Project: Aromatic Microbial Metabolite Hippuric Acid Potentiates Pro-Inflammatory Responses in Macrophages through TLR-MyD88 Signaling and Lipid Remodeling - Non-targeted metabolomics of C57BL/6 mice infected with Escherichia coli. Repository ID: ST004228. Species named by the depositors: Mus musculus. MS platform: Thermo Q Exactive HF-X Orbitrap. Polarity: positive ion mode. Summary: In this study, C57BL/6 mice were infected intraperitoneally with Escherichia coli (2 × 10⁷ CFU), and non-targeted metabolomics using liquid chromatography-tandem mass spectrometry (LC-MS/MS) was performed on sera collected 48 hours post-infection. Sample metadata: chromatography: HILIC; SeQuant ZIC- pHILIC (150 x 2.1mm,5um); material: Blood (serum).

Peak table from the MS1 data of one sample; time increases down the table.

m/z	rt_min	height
379.2386	19.24	1.5e5
223.2062	19.24	1.4e5
310.2381	19.24	1.4e5
186.1858	19.24	1.4e5
163.1485	19.24	1.4e5
184.1701	19.24	1.4e5
284.2226	19.24	1.4e5
195.1749	19.24	1.2e5
196.1338	19.24	1.2e5
251.0006	19.24	1.1e5
161.1329	19.24	1.1e5
151.1485	19.24	1.1e5
109.1015	19.26	3.7e6
282.2796	19.26	3.1e6
155.1071	19.26	1.3e6
168.1388	19.26	8.9e5
263.2374	19.26	7.9e5
107.0495	19.26	5.9e5
173.1177	19.26	4.5e5
327.0786	19.26	4.4e5
270.2797	19.26	4.0e5
220.1337	19.26	4.0e5
158.1180	19.26	3.2e5
156.1388	19.26	3.0e5
313.1915	19.26	2.4e5
174.1494	19.26	2.4e5
165.1279	19.26	1.6e5
117.0702	19.26	1.6e5
336.3267	19.26	1.6e5
238.1807	19.26	1.6e5
283.2637	19.26	1.5e5
149.0273	19.26	1.4e5
216.1962	19.26	1.4e5
261.1602	19.26	1.4e5
410.0416	19.26	1.3e5
229.1804	19.26	1.3e5
255.2323	19.26	1.2e5
176.1286	19.26	1.2e5
181.1591	19.26	1.2e5
264.8995	19.26	1.2e5
183.1749	19.26	1.1e5
393.3230	19.26	1.1e5
419.3163	19.28	3.4e6
194.1181	19.28	1.3e6
198.1858	19.28	4.2e5
236.0745	19.28	3.8e5
663.4550	19.28	2.7e5
98.0604	19.28	2.6e5
205.1592	19.28	2.5e5
237.1967	19.28	2.5e5
433.3319	19.28	2.3e5
144.1387	19.28	2.1e5
187.1446	19.28	1.7e5
447.3477	19.28	1.6e5
196.1702	19.28	1.5e5
169.1340	19.28	1.4e5
97.0764	19.28	1.4e5
354.9084	19.28	1.4e5
265.2530	19.28	1.4e5
680.4815	19.28	1.2e5
147.1172	19.28	1.1e5
332.1496	19.28	1.0e5
256.2640	19.30	1.3e6
337.2603	19.30	1.1e6
228.2328	19.30	1.1e6
219.1749	19.30	3.6e5
219.0480	19.30	3.4e5
284.2953	19.30	3.4e5
321.3158	19.30	2.9e5
355.3689	19.30	2.9e5
210.1859	19.30	2.3e5
191.1435	19.30	2.1e5
149.1329	19.30	1.8e5
204.0881	19.30	1.3e5
366.3736	19.30	1.3e5
320.8949	19.30	1.3e5
70.0654	19.30	1.3e5
282.2707	19.30	1.2e5
126.0278	19.32	1.7e5
219.9948	19.32	1.4e5
60.0811	19.34	1.0e5
289.2530	19.36	1.9e5
311.1648	19.36	1.3e5
275.2376	19.36	1.3e5
122.0968	19.38	8.1e5
273.2218	19.38	2.9e5
515.4140	19.38	2.3e5
250.9884	19.38	1.8e5
287.2374	19.38	1.5e5
548.5051	19.38	1.3e5
168.9465	19.38	1.1e5
97.0288	19.38	1.0e5
128.9539	19.39	1.0e6
64.0161	19.39	7.1e5
532.4404	19.39	4.1e5
271.2062	19.39	1.8e5
306.1494	19.39	1.3e5
285.2218	19.39	1.2e5
195.1134	19.41	1.7e5
114.0893	19.41	1.7e5
273.2582	19.41	1.3e5
130.9669	19.41	1.1e5
181.1704	19.41	1.1e5
62.9821	19.43	2.2e5
237.2331	19.43	1.6e5
144.0812	19.43	1.1e5
212.1034	19.43	1.1e5
144.9279	19.45	1.7e5
195.1861	19.45	1.2e5
139.0506	19.45	1.1e5
158.0969	19.45	1.1e5
200.1075	19.49	2.9e5
135.0988	19.49	1.1e5
446.1204	19.51	1.2e5
217.1076	19.59	5.3e6
194.0851	19.59	4.2e6
263.0820	19.60	7.1e5
246.2432	19.62	1.2e5
429.0894	19.62	1.1e5
85.0512	19.64	3.6e5
274.2745	19.64	1.9e5
104.0727	19.64	1.2e5
216.1236	19.66	1.1e5
202.1807	19.68	1.6e6
212.0908	19.68	1.5e5
171.1133	19.78	3.9e6
173.0813	19.78	1.6e6
178.9867	19.78	1.2e5
152.1285	19.79	5.2e6
217.1076	19.79	5.1e6
400.8881	19.79	2.0e5
124.0972	19.97	3.5e6
217.1077	19.99	5.1e6
195.1233	20.00	4.0e6
194.0851	20.00	3.3e6
313.2855	20.00	2.6e5
135.1170	20.00	1.8e5
318.9392	20.02	1.2e5
369.3522	20.04	1.1e5
322.9106	20.12	1.3e5
326.3787	20.18	1.4e6
168.1235	20.25	3.4e6
298.3473	20.31	1.2e5
168.1235	20.37	3.8e6
212.0909	20.37	1.3e5
382.8774	20.46	1.2e5
191.1435	20.48	1.1e5
217.1076	20.56	5.1e6
227.1647	20.56	1.2e5
168.1235	20.58	4.3e6
332.3316	20.60	4.2e5
270.3160	20.60	2.1e5
88.0760	20.63	5.5e6
80.0497	20.71	1.1e6
214.2533	20.71	1.4e5
284.3316	20.71	1.1e5
168.1235	20.79	4.1e6
217.1076	20.80	5.0e6
194.0851	20.82	2.1e6
304.3004	20.88	2.9e5
168.1235	20.90	4.5e6
152.1285	20.92	5.1e6
186.1858	20.92	1.1e5
124.0972	21.11	3.4e6
149.1177	21.13	1.9e6
217.1076	21.15	5.0e6
168.1235	21.15	4.6e6
219.1960	21.20	1.1e5
168.1235	21.30	4.7e6
149.1176	21.30	1.9e6
114.0940	21.30	1.7e5
279.1596	21.32	3.0e6
194.0851	21.36	1.8e6
217.1076	21.38	4.9e6
168.1235	21.51	5.0e6
210.1705	21.51	1.0e5
89.0600	21.53	1.4e6
194.0851	21.64	2.0e6
141.1139	21.70	3.3e6
168.1235	21.78	5.3e6
171.1133	21.79	4.6e6
117.0702	21.79	1.7e5
194.0851	21.81	2.2e6
173.0813	21.81	1.3e6
217.1076	21.83	4.5e6
104.1073	21.87	1.2e6
76.0759	21.89	1.3e5
217.1075	21.93	4.5e6
141.1138	21.93	3.9e6
173.0812	21.93	1.4e6
129.0550	21.93	1.3e5
171.1132	22.00	4.8e6
152.1285	22.00	4.7e6
124.0972	22.00	3.4e6
130.1594	22.00	3.0e6
313.9838	22.02	1.1e5
212.0896	22.04	1.1e5
194.0850	22.06	2.6e6
59.0607	22.14	1.1e6
149.1176	22.16	1.8e6
236.2225	22.19	1.1e5
212.1016	22.25	1.1e5
194.0851	22.40	2.8e6
213.0949	22.40	1.3e5
104.1073	22.42	1.4e6
130.1594	22.44	3.7e6
124.0972	22.44	3.0e6
262.1248	22.44	1.1e5
194.0851	22.46	2.9e6
168.1235	22.50	5.2e6
141.1139	22.50	4.4e6
168.1235	22.57	5.3e6
130.1594	22.57	3.9e6
200.2378	22.57	1.9e5
194.0851	22.59	2.9e6
212.1007	22.65	1.4e5
168.1235	22.67	5.5e6
83.0606	22.67	1.4e6
59.0607	22.67	1.2e6
141.1138	22.69	4.4e6
104.0720	22.76	1.1e5
136.0622	22.78	1.1e5
194.0850	22.80	3.1e6
217.1075	22.84	4.3e6
126.1029	22.84	1.0e5
114.0941	22.86	1.3e5
104.1072	22.88	2.7e6
162.1129	22.88	5.2e5
174.1605	22.88	2.2e5
168.1235	22.90	5.4e6
212.0907	22.90	1.2e5
141.1138	22.92	4.7e6
130.1594	22.93	4.4e6
217.1076	22.95	4.4e6
124.0972	22.95	3.1e6
144.9826	22.95	1.5e6
152.1285	22.97	4.8e6
88.0760	22.99	5.5e6
105.0702	22.99	1.7e5
168.1235	23.01	5.2e6
212.0901	23.03	1.3e5
295.2273	23.03	1.1e5
76.0759	23.09	1.4e5
144.9825	23.13	1.5e6
212.1011	23.16	1.5e5
181.0864	23.16	1.1e5
168.1234	23.18	5.4e6
217.1076	23.20	4.3e6
152.1285	23.22	4.4e6
194.0851	23.22	3.8e6
124.0972	23.22	3.2e6
61.0400	23.24	1.8e6
173.0813	23.24	1.4e6
212.0900	23.30	1.5e5
538.1631	23.33	1.2e5
105.1107	23.37	1.1e5
194.0851	23.41	3.6e6
141.1138	23.43	4.7e6
173.0813	23.45	1.1e6
130.1594	23.47	5.0e6
152.1285	23.49	4.4e6
217.1076	23.51	4.4e6
190.1079	23.51	2.0e6
194.0851	23.52	4.0e6
105.0700	23.56	1.5e5
88.0760	23.58	5.0e6
141.1138	23.58	4.7e6
61.0400	23.62	1.9e6
127.0756	23.62	2.8e5
194.0851	23.66	4.0e6
124.0972	23.66	3.0e6
88.0760	23.68	5.1e6
217.1076	23.70	4.4e6
212.0899	23.70	1.6e5
124.0972	23.75	2.9e6
173.0813	23.79	1.4e6
105.0700	23.81	1.7e5
212.0897	23.83	1.3e5
73.0650	23.87	1.6e6
162.1129	23.87	5.5e5
194.0851	23.92	4.6e6
105.0702	23.94	1.9e5
201.1127	23.94	1.0e5
88.0760	23.96	5.2e6
61.0400	23.96	2.1e6
127.0757	23.98	3.0e5
212.0909	23.98	1.6e5
194.0851	24.08	4.6e6
114.0938	24.08	2.6e5
86.0967	24.08	1.1e5
212.0900	24.11	1.9e5
194.0851	24.13	4.7e6
313.9838	24.15	1.1e5
118.0866	24.21	2.7e6
76.0759	24.21	1.2e5
217.1076	24.23	4.6e6
194.0851	24.27	4.8e6
190.1079	24.28	2.6e6
88.0760	24.34	5.0e6
152.1285	24.34	4.7e6
105.0702	24.40	1.9e5
141.1139	24.42	5.3e6
173.0813	24.47	1.4e6
114.0931	24.57	2.9e5
105.0701	24.57	2.0e5
213.0950	24.57	1.3e5
212.0898	24.59	2.3e5
88.0760	24.63	5.2e6
190.1079	24.63	2.9e6
173.0813	24.65	1.3e6
216.1236	24.65	1.1e5
212.0903	24.66	2.4e5
105.0701	24.66	1.7e5
86.0603	24.68	1.5e6
143.0707	24.68	1.1e5
194.0851	24.80	5.2e6
114.0936	24.80	2.7e5
114.0941	24.80	1.4e5
141.1277	24.82	1.1e5
212.1032	24.82	1.0e5
173.0813	24.87	1.2e6
104.0729	24.87	1.1e5
257.1793	24.89	1.1e5
118.0866	24.91	2.9e6
59.0607	24.91	1.2e6
213.0947	24.95	1.6e5
304.3003	24.97	1.1e5
86.0603	25.08	1.6e6
135.1042	25.10	1.3e5
173.0813	25.21	1.3e6
212.1033	25.21	1.1e5
190.1079	25.23	3.5e6
152.1285	25.25	4.8e6
105.0702	25.33	2.2e5
130.0503	25.33	1.2e5
212.0907	25.39	2.4e5
88.0760	25.40	5.3e6
86.0603	25.40	1.5e6
117.0662	25.40	1.1e5
141.1138	25.42	5.5e6
194.0851	25.42	5.4e6
190.1078	25.42	3.5e6
80.0497	25.46	1.0e6
217.1076	25.48	4.9e6
173.0813	25.48	1.5e6
105.0701	25.50	2.0e5
88.0759	25.52	5.4e6
73.0650	25.52	1.5e6
114.0930	25.54	2.6e5
105.0697	25.58	1.9e5
118.0866	25.67	3.2e6
212.0909	25.86	2.3e5
